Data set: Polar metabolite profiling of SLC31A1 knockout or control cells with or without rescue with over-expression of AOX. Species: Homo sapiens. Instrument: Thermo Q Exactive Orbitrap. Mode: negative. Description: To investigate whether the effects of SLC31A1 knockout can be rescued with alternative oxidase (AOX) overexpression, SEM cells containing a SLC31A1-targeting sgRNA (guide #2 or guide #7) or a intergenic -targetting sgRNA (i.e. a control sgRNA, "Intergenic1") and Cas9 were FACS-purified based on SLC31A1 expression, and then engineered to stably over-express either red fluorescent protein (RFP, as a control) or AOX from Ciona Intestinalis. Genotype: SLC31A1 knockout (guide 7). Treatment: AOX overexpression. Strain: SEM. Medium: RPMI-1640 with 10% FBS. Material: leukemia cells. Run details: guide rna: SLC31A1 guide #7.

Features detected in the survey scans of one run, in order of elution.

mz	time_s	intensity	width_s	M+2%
429.937	361	5.1e5	16	-
335.017	361	4.5e5	25	-
258.027	362	1.8e5	6	-
822.914	362	6.5e5	22	-
225.997	362	4.0e5	11	-
459.913	362	3.7e5	4	-
135.057	362	2.5e5	6	-
219.176	362	2.3e5	6	-
460.907	363	1.7e5	10	-
154.058	364	4.7e5	18	-
90.028	364	4.5e5	6	-
286.920	364	4.4e5	7	-
117.019	364	4.1e5	10	-
306.844	364	2.3e5	9	-
257.945	365	3.6e5	6	-
365.998	365	1.7e5	7	-
228.951	365	6.7e5	21	-
813.927	365	5.8e5	4	-
121.051	365	3.3e5	7	-
261.062	365	2.7e5	7	-
399.961	365	2.4e5	7	-
248.973	365	2.2e5	4	-
156.959	365	2.1e5	6	-
111.994	365	2.1e5	6	-
292.965	366	8.2e5	24	-
395.187	366	7.3e5	3	-
338.958	367	9.1e5	22	-
391.034	367	3.4e5	12	-
166.015	367	3.1e5	6	-
395.757	367	2.5e5	3	-
98.025	367	2.0e5	7	-
78.906	367	1.7e5	6	-
395.169	368	1.0e6	6	-
177.979	368	4.6e5	9	-
186.957	368	4.4e5	16	-
243.990	368	3.9e5	11	-
149.998	368	3.2e5	13	-
143.108	368	2.4e5	7	-
395.051	369	7.5e5	12	-
760.971	370	5.3e5	9	-
